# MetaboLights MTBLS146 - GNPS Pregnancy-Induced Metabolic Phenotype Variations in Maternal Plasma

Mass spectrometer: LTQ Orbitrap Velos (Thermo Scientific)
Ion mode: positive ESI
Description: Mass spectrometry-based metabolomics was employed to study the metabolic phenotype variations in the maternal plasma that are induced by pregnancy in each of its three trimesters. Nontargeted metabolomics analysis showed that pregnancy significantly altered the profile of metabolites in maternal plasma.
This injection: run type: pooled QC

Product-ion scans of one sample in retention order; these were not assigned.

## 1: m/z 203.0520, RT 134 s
88.0379 295
105.1296 111
113.1197 80
117.0382 55
118.1316 41
121.0993 42
128.1629 69
133.1114 288
143.0552 673
144.0232 66
146.0880 88
157.1690 156
158.0867 422
159.1198 127
160.1324 337
161.0555 186
171.1533 102
172.1011 484
175.1596 213
185.0403 999
186.0964 251

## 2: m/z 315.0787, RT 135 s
137.0984 63
138.0364 61
182.0045 575
211.0963 55
239.0836 155
253.1069 67
256.1783 64
257.0773 999
258.0823 52
271.1576 77

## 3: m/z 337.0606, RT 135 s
132.0453 78
138.0783 72
175.0653 243
203.0643 999
204.0109 727
217.0775 662
221.1065 124
233.1049 214
247.0852 958
275.1011 62
279.1217 670
291.1105 142
293.1462 131

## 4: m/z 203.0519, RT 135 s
113.1112 55
116.1373 296
129.1497 418
131.1460 73
133.0983 278
143.0148 615
158.1248 235
159.0939 208
160.0786 473
161.1747 87
167.1544 101
171.1022 132
172.1708 691
175.1559 343
185.1091 999
186.1259 207
188.1106 41

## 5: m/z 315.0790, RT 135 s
137.1727 60
138.1605 58
182.0787 575
211.0705 47
239.1271 165
253.1138 74
256.1690 68
257.1372 999
258.0933 48
271.1887 79

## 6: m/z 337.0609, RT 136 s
132.0793 78
138.1319 70
146.0374 47
175.0973 238
178.0388 41
203.1119 999
204.0320 732
217.0990 687
221.1132 131
233.1069 201
247.1143 987
275.1471 62
279.1396 664
291.1280 173
293.1524 130

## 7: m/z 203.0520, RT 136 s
70.0969 50
83.1040 59
88.1080 374
100.1308 259
118.1046 111
143.0366 964
145.1543 48
150.1863 104
157.0526 262
158.1678 549
159.1150 325
160.0887 432
161.1868 249
170.9816 155
172.0719 575
173.2091 54
175.1324 581
185.0195 999
185.9560 425
188.1160 123

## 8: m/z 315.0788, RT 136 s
137.1203 54
138.0719 55
154.0923 42
182.0667 583
211.0552 55
239.0970 171
253.1408 70
256.1366 81
257.1350 999
271.1549 89

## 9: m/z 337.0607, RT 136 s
132.0451 75
138.1027 70
175.0787 226
203.1103 999
204.0538 724
217.1015 653
221.1207 117
233.1190 218
247.1358 952
275.1400 69
279.1305 640
291.1105 171
293.1462 131

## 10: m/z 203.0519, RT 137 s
88.1206 451
95.1261 43
100.0341 266
111.0974 54
113.1436 138
115.0958 195
117.1579 218
118.1387 290
131.1429 72
143.0832 999
146.0013 69
150.0743 89
157.0706 251
158.1007 544
159.1699 201
160.1237 265
171.1892 75
172.1683 562
173.0533 64
175.0967 202
185.1313 712
186.0627 306
188.0611 67

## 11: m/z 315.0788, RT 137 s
137.1477 58
138.0952 66
154.0767 41
182.0562 563
211.1022 58
239.1440 163
253.1682 71
256.1373 61
257.1826 999
258.1592 44
271.2668 73

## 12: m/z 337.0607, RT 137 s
132.0598 79
138.0889 76
146.0360 47
175.0845 238
178.1375 46
203.0908 999
204.0355 726
217.0877 664
221.0991 126
233.0888 177
247.1212 973
275.1571 71
279.1249 649
291.0740 168
293.1654 127

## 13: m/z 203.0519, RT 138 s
88.0713 462
99.0723 41
100.0955 318
107.1220 46
113.0788 137
116.1214 611
117.0094 47
118.0393 105
125.1498 165
126.0858 220
130.1620 101
131.9888 196
140.1010 43
143.1042 638
147.1367 90
149.9668 77
157.0960 156
158.1837 635
159.1926 345
160.0743 567
161.1597 200
167.0192 62
171.0821 293
175.0431 577
185.1151 999
186.0103 155
188.0013 60
193.1302 52

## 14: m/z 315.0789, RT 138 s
138.0704 55
182.0370 578
211.0744 51
239.1149 141
253.1528 72
256.1787 74
257.1590 999
271.1423 72

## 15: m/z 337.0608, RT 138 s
132.0299 82
138.0833 70
146.0455 44
175.0589 234
203.0708 999
204.0024 730
217.0498 632
221.0580 123
233.0738 204
247.0705 927
275.1205 68
279.0995 659
291.0874 149
293.1378 136

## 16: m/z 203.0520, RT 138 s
88.1202 435
100.1273 450
105.1273 77
113.1442 134
118.1351 114
125.1548 93
129.1641 345
130.1442 101
135.0792 73
143.1465 999
144.1078 72
147.1615 102
157.1558 306
158.1626 488
159.0404 185
160.1943 367
161.0631 87
167.0487 60
171.1483 207
175.1166 649
175.9456 65
185.1872 908
186.0264 235
188.2223 53

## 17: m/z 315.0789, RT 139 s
137.1107 64
138.0683 65
182.0520 581
211.0597 53
239.0785 166
253.1286 84
256.1596 65
257.1140 999
258.0965 50
271.1280 92

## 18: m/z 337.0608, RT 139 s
132.0100 74
138.0845 71
146.0227 44
175.0608 246
178.1041 46
203.1037 999
204.0106 733
217.0531 690
221.0555 123
233.0929 212
247.0880 957
275.1103 60
279.1102 690
291.1046 170
293.1354 135

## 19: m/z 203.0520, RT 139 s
70.0918 116
83.0743 88
85.1049 47
88.0889 110
112.9597 72
116.1046 450
118.0921 192
129.1681 665
130.1255 87
141.1568 74
143.0359 999
146.0097 111
147.1738 212
150.1194 158
157.0645 245
158.0758 642
159.1209 284
160.1109 263
161.1860 216
162.1646 42
171.0850 228
172.0487 723
175.1182 921
185.0479 998
186.0902 359

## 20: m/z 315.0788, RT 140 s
137.1487 57
138.0889 57
154.0523 41
182.0523 551
211.0859 57
239.1122 147
253.1401 74
256.1680 65
257.1414 999
271.1436 64

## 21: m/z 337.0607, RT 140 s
132.0387 79
138.1105 68
146.0704 42
175.0732 224
203.1097 999
204.0419 680
217.0775 656
221.1067 116
233.0824 196
247.1226 970
275.1591 81
279.1241 672
291.1467 160
293.1526 117

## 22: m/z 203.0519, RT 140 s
88.0965 376
100.1374 372
105.0625 99
113.1127 82
116.0698 352
118.1400 161
119.0745 90
121.1138 100
125.0888 224
129.1719 425
132.0827 88
133.1038 436
143.1060 924
144.1522 76
146.0364 159
147.1713 142
157.0011 405
158.0808 999
159.1562 202
160.1599 383
161.1464 172
171.0568 194
172.1152 983
173.1176 73
175.0108 757
185.0417 989
186.0263 433
188.2123 108

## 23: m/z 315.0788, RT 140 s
137.1215 70
138.0636 59
182.0270 544
211.0699 56
239.1003 163
253.1418 63
256.1263 66
257.1147 999
258.0903 58
271.1156 76

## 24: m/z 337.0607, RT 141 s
132.0714 77
138.1129 73
146.0680 42
175.0741 220
203.1117 999
204.0429 680
217.0978 641
221.1102 119
233.1056 188
247.1314 919
275.1303 69
279.1329 665
291.1057 166
293.1665 113

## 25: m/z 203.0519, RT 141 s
88.1111 275
102.1051 72
105.0698 53
113.1553 123
116.1268 233
117.9982 199
120.1192 77
126.1218 93
131.1301 45
133.1139 282
135.1084 44
143.0580 999
143.9475 61
146.1396 98
150.1722 112
156.9992 333
158.1410 687
159.1264 304
160.1949 516
161.1951 40
165.1954 71
172.1083 927
174.1647 65
175.0370 370
185.1434 917
186.1519 434

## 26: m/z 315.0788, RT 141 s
137.1138 64
138.0896 57
154.0225 41
182.0698 563
211.0877 56
239.1103 182
253.1594 70
256.1696 63
257.1576 999
258.1320 52
271.2041 80

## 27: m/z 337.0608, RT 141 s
132.0481 80
138.0787 78
175.0714 225
178.0285 41
203.1080 999
204.0117 705
217.0713 660
221.0807 122
233.0869 204
247.0906 927
275.1046 65
279.1263 659
291.1129 167
293.1415 126

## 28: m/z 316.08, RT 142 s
138.1822 321
154.1659 208
156.1724 156
168.1731 68
183.1118 136
195.1301 169
199.1409 47
207.1466 84
211.1404 275
213.1708 95
225.1772 154
239.1784 999
240.1455 73
253.2333 317
255.2260 93
256.2631 397
258.1616 247
271.1463 308
297.1096 43

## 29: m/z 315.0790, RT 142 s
137.1082 61
138.0726 59
182.0383 535
211.0364 49
239.0884 142
253.1647 58
256.2040 64
257.1377 999
271.1592 65

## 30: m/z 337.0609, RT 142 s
132.0917 78
138.1411 70
146.1013 44
175.1118 222
203.1212 999
204.0735 688
217.0961 607
221.1369 126
233.1124 188
247.1451 944
275.1540 80
279.1721 607
291.1311 159
293.1674 113

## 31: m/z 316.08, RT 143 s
154.1813 224
156.1917 166
168.1839 69
183.1294 96
195.1742 194
199.1632 40
207.1542 76
211.1721 281
213.2120 92
225.1883 175
239.1908 999
240.1706 64
253.2123 346
255.2503 99
258.1983 167
271.1866 350

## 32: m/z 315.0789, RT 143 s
137.1126 72
138.0556 54
154.0208 48
182.0194 555
211.0398 46
239.0768 167
253.1612 68
256.1579 60
257.1139 999
258.1024 47
271.1085 74

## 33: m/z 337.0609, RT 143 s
132.0408 69
138.1088 57
146.0522 44
175.0835 223
203.0967 999
204.0177 675
217.0686 614
221.0674 117
233.0936 195
247.1045 875
275.1200 66
279.1127 615
291.1147 147
293.1314 130

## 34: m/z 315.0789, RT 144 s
137.1319 72
138.0817 53
182.0552 579
211.0891 54
239.1291 184
253.1355 81
256.1430 62
257.1133 999
271.1362 74

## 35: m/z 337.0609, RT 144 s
132.0753 73
138.1032 72
146.0437 41
175.0854 232
203.1102 999
204.0363 702
217.0924 673
221.0642 131
233.0985 189
247.0988 950
275.1025 70
279.1261 656
291.1173 172
293.1565 136

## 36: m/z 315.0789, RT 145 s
137.1478 67
138.0764 58
182.0369 537
211.0884 53
225.0930 40
239.0794 172
253.1545 73
256.1749 78
257.1378 999
258.1075 51
271.1377 77

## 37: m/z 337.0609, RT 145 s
132.0581 72
138.1103 60
175.0861 232
203.1033 999
204.0371 724
217.0903 622
221.0956 118
233.0797 208
247.0945 951
275.1062 70
279.1132 617
291.1367 162
293.1444 129

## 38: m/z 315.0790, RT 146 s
137.1792 63
138.1144 59
182.0588 531
211.1244 52
239.1562 160
253.1945 71
256.2238 81
257.1461 999
258.1689 45
271.1498 68

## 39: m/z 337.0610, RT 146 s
132.1074 66
138.1549 63
146.0879 43
175.1362 242
178.0962 41
203.1410 999
204.0679 675
217.1552 664
221.1143 105
233.1187 212
247.1352 915
275.1571 70
279.1733 664
291.1616 161
293.1868 132

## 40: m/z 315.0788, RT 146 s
137.1310 65
138.1101 55
154.0290 44
182.0658 545
211.0648 51
239.1284 162
253.1393 63
256.1519 61
257.1463 999
271.1665 77

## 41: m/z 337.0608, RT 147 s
132.0232 77
138.0822 65
146.0467 41
175.0737 215
178.0388 45
203.1120 999
204.0137 690
217.0759 682
221.0720 109
233.1018 185
247.0875 927
275.1109 68
279.1146 628
291.1095 160
293.1396 120

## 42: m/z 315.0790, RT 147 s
137.1064 60
138.0459 58
153.9305 40
156.0189 42
182.0176 573
211.0687 56
239.0607 165
253.1027 69
256.1437 76
257.1145 999
258.1375 41
271.0846 81

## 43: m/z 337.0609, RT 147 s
132.0766 82
138.1345 66
146.0857 41
175.1248 235
178.0841 40
203.1145 999
204.0605 704
217.1005 692
221.1194 140
233.1076 198
247.1418 953
275.1530 67
279.1728 660
291.0904 156
293.1755 124

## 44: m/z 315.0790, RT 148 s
137.1478 56
138.0780 56
154.0535 43
182.0476 558
211.0710 46
239.1338 186
253.1516 57
256.1632 70
257.1526 999
271.1824 90

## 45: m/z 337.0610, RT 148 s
132.0538 68
138.1097 67
175.1000 209
203.1248 999
204.0556 703
217.0971 642
221.1070 111
233.0973 184
247.1537 961
275.1499 70
279.1543 634
291.1233 165
293.1644 128

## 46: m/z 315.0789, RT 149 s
137.1637 52
138.0809 51
182.0311 561
211.1111 46
239.0941 175
253.1487 58
256.2294 77
257.1122 999
271.1824 78

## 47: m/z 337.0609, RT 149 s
132.1152 71
138.1584 69
146.1085 43
175.1439 226
203.1424 999
204.0796 706
217.1442 670
221.1489 112
233.1285 198
247.1664 918
275.2090 73
279.1530 642
291.1697 168
293.1980 142

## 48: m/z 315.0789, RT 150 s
137.1339 62
138.0668 57
182.0498 529
211.0817 56
239.1139 153
253.1226 67
256.1322 67
257.1271 999
258.1165 52
271.1462 73

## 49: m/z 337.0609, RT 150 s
132.0398 72
138.1579 67
146.0238 43
175.0618 231
178.0274 40
203.0958 999
204.0206 691
217.0718 660
221.0900 127
233.0531 194
247.1046 970
275.1081 65
279.1172 641
291.0864 139
293.1348 133

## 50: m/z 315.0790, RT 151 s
137.1315 74
138.0607 66
154.0504 55
182.0746 574
211.1096 66
225.1090 42
239.1075 177
253.1610 77
256.1256 68
257.1507 999
258.1604 56
271.1976 90

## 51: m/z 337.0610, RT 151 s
132.0394 81
138.0852 68
175.0902 233
178.0205 43
203.1006 999
204.0167 723
217.0493 628
221.0839 115
233.0736 202
247.0887 951
275.1217 69
279.1187 627
291.1058 152
293.1223 123
319.1241 40
